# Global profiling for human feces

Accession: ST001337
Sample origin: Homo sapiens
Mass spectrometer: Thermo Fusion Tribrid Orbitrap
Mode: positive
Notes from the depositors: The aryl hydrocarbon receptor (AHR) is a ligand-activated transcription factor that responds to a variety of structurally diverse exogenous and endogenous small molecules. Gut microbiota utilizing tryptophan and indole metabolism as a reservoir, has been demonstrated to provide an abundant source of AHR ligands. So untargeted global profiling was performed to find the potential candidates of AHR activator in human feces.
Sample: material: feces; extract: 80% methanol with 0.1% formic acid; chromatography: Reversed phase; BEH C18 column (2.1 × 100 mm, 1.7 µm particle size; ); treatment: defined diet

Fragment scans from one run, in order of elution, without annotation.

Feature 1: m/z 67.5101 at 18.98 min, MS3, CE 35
M/Z I
56.9651 999
57.2067 328

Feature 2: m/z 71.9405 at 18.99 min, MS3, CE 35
M/Z I
56.2952 839
71.9405 999

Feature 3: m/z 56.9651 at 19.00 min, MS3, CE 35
M/Z I
56.3025 128
56.9652 999

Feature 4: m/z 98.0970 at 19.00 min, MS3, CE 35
M/Z I
51.9670 999
52.3513 779
57.5214 857
57.9360 866
58.2335 934
59.7789 855
62.3885 903
62.7005 907
62.7074 872
63.3341 819
70.8732 807
71.0571 727
74.2892 872
76.7932 785
77.5842 819
78.0835 841
83.3505 906
86.7150 836
88.7411 807
94.2075 841

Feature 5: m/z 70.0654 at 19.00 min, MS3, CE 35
M/Z I
50.0990 797
50.9193 999
53.1988 979
54.1803 945
55.3515 856
55.4250 892
56.0482 730
56.6652 698
57.0492 829
57.6593 744
59.7533 828
59.9241 918
60.2003 729
61.0405 748
61.1873 766
63.4489 838
65.5465 811
66.2539 874
67.9329 956

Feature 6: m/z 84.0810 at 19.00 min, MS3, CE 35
M/Z I
55.0544 91
55.5267 41
56.0497 649
56.6353 41
58.0293 42
82.0653 54
84.0809 999

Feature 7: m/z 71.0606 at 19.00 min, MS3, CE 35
M/Z I
56.0374 533
71.0607 999

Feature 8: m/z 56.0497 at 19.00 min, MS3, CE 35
M/Z I
50.2373 747
50.7872 999
50.9940 824
53.5257 750
53.5508 841
53.7722 787
53.9975 840
54.1746 839

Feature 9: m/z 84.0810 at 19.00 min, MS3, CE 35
M/Z I
50.7736 728
50.9892 857
51.0266 752
51.7786 752
53.1080 819
55.0279 999
55.7776 983
56.1718 817
56.2460 731
56.4366 958
58.0566 870
61.5771 781
62.7403 853
68.8772 761
69.8219 706
71.3563 732
72.0539 707
72.4633 763
75.0457 862
82.1438 737
82.3184 738

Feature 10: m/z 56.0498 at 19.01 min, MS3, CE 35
M/Z I
51.3622 999
51.7338 968
52.8084 980

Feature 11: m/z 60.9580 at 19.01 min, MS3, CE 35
M/Z I
52.3586 978
55.1998 999

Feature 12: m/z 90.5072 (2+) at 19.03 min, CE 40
M/Z I
56.9651 999
57.9351 145
60.0447 205
72.0812 67
74.9756 52
76.5155 84
85.5207 418
88.0234 56
97.0099 56
97.0287 168
108.5366 45
115.9643 94
116.9718 65

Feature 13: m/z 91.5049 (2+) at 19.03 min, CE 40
M/Z I
51.1544 131
54.3325 121
56.6945 120
56.9650 999
58.5047 132
59.9305 812
60.0447 126
63.0442 125
67.5103 167
89.0022 324
100.9571 212
117.9599 432
118.9672 150
121.8698 130
140.5654 118
178.2814 216

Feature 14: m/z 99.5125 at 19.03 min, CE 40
M/Z I
56.9652 999
57.0451 273
65.0897 223

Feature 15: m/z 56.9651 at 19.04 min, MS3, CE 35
M/Z I
50.1831 67
56.9650 999

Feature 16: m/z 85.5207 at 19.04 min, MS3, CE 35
M/Z I
50.9974 680
51.4023 790
53.2067 795
56.4598 796
57.5108 999
58.1625 730
59.0968 909
59.4645 798
65.4325 793
65.4415 846
67.6254 680
68.5838 700
70.4833 639
71.0402 747
71.8690 719
76.4550 823
76.5298 799
77.2069 731
81.0124 740

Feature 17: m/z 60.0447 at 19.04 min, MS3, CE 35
M/Z I
52.0841 999
55.5718 892
55.8481 881

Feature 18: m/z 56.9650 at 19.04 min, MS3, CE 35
M/Z I
50.5994 491
51.4595 472
51.5132 490
52.6252 612
53.2755 495
56.9651 999

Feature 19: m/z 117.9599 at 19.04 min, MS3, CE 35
M/Z I
50.9202 397
53.7550 373
54.8046 374
56.1229 433
56.6929 424
57.2638 427
59.1756 380
61.7388 450
63.0205 346
64.5081 445
65.4843 427
68.2828 417
69.8045 393
71.5719 391
73.0112 443
76.9333 999
81.0336 383
81.7842 422
84.4387 416
87.0401 391
93.5520 392
115.9247 345
116.3166 384

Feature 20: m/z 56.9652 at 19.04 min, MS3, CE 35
M/Z I
50.2297 894
51.7002 942
53.0620 805
53.1129 950
55.2082 843
56.9655 999

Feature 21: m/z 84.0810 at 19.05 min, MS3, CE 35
M/Z I
55.0546 113
55.9277 36
56.0497 585
62.2550 37
81.6838 44
84.0811 999

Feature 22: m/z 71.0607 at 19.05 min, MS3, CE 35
M/Z I
56.0371 427
59.1060 346
71.0608 999

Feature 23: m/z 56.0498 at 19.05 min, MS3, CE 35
M/Z I
52.1177 939
54.2800 999

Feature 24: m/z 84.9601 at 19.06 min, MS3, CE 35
M/Z I
56.8028 291
56.9650 999
69.9172 331

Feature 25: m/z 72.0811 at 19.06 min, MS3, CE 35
M/Z I
51.2232 957
72.0813 999

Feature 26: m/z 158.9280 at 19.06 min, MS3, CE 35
M/Z I
54.8488 582
148.1703 999

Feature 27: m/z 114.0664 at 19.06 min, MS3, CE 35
M/Z I
50.5060 761
53.9384 777
55.1790 774
58.5902 834
59.9083 648
60.2763 818
60.6716 771
65.1245 826
67.4175 879
68.3554 931
80.5462 770
82.7666 999
87.4276 856
89.2845 779
92.4016 750
95.5908 754
96.6572 761
104.8592 672
106.7162 762
107.0182 705
109.0631 788

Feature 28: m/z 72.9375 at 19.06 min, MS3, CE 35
M/Z I
50.1430 959
52.1560 999
52.9904 987
53.4693 838
57.1350 920
57.4032 930
58.9573 995
59.9994 919
60.1332 905
65.0424 892
66.6527 918
67.4594 993
71.0225 845

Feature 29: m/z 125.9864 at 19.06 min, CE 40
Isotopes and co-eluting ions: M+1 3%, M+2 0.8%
M/Z I
56.9651 754
84.9599 999
102.9705 42
125.9864 42

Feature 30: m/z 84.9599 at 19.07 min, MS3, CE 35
M/Z I
56.9650 999
84.9599 174

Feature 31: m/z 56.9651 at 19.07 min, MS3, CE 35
M/Z I
51.1556 15
56.9650 999

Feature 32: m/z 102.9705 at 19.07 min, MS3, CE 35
M/Z I
56.9655 779
84.9602 999
95.8199 603

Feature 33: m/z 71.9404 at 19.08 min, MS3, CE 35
M/Z I
61.0567 999

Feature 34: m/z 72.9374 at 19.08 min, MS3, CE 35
M/Z I
51.7892 528
72.9380 999

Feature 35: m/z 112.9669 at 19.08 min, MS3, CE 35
M/Z I
50.4720 778
51.1946 729
55.9313 823
57.2787 994
57.9557 763
59.5484 731
62.5268 825
62.6027 854
66.5909 838
67.5043 836
73.2628 730
79.0121 758
80.4519 819
83.2651 719
84.5816 780
86.2244 733
94.1422 793
94.6330 841
101.8990 716
109.5899 999
110.8843 746

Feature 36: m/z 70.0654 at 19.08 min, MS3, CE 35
M/Z I
53.8178 87
70.0655 999

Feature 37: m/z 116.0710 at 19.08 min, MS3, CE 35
M/Z I
54.3410 829
59.0577 860
63.5513 841
63.7545 832
65.8612 808
67.2710 881
67.9776 732
70.6444 814
77.0075 907
82.4599 876
83.2632 838
89.2366 878
90.6469 842
93.2114 999
93.4377 817
98.5024 841
99.1777 976
101.0689 755
110.0659 765
111.2883 878
112.6466 866

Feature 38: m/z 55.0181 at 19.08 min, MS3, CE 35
M/Z I
50.7598 999
51.1989 805
51.2900 887

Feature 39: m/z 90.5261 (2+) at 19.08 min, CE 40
M/Z I
56.9651 999
57.9350 97
60.0447 193
72.0811 57
74.9756 58
76.5154 72
85.5207 480
88.0235 57
94.5262 55
97.0286 168
115.9644 70
116.9722 52

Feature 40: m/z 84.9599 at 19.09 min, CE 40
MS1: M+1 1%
M/Z I
56.9651 999
84.9600 237
